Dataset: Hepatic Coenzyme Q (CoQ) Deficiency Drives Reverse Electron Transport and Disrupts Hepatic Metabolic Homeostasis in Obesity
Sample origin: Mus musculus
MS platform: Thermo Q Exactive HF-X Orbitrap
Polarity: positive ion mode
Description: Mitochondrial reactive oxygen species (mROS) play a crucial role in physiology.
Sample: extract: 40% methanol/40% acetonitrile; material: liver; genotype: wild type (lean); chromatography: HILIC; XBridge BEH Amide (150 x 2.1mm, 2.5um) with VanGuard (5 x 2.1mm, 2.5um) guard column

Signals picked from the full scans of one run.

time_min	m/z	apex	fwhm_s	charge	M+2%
4.58	156.042	4.5e5	15	1	8
4.62	132.102	2.7e6	10	1	-
4.62	86.097	1.3e6	12	1	-
4.66	122.081	3.6e5	12	1	-
4.68	129.102	5.1e5	5	1	-
4.71	146.980	1.7e6	14	1	-
4.71	233.915	4.5e5	12	1	85
4.71	186.009	3.8e5	13	1	46
4.73	173.079	1.7e6	13	1	1
4.73	121.966	2.6e5	13	-	-
4.77	169.986	9.4e5	52	-	-
4.86	179.035	1.1e6	6	-	-
4.86	74.097	9.0e5	6	1	-
4.86	297.202	5.0e5	6	1	-
4.86	267.968	4.5e5	6	-	-
4.86	269.966	3.9e5	6	-	-
4.91	199.101	8.9e5	8	1	3
4.91	180.979	8.6e5	27	-	-
4.91	182.075	2.6e5	7	1	-
4.95	138.055	4.0e6	10	1	-
4.97	150.058	5.5e5	12	1	4
4.97	168.044	2.7e5	11	-	-
4.97	88.076	2.5e5	6	-	-
4.99	217.105	5.4e6	33	1	1
5.06	88.076	2.6e5	6	-	-
5.10	148.004	2.4e6	50	1	1
5.10	251.037	1.1e6	18	-	-
5.10	108.012	9.7e5	24	-	-
5.13	143.049	2.7e5	21	-	-
5.15	126.022	3.8e7	22	1	5
5.15	204.996	9.3e5	24	1	-
5.15	127.025	8.9e5	21	-	-
5.15	127.021	3.1e5	20	-	-
5.17	104.107	1.1e8	10	1	-
5.17	105.111	7.1e6	9	1	-
5.17	245.972	2.7e5	29	-	-
5.19	388.254	4.9e5	18	1	-
5.21	349.183	7.8e5	14	1	-
5.23	138.055	6.8e6	7	1	-
5.23	305.157	3.0e6	14	1	1
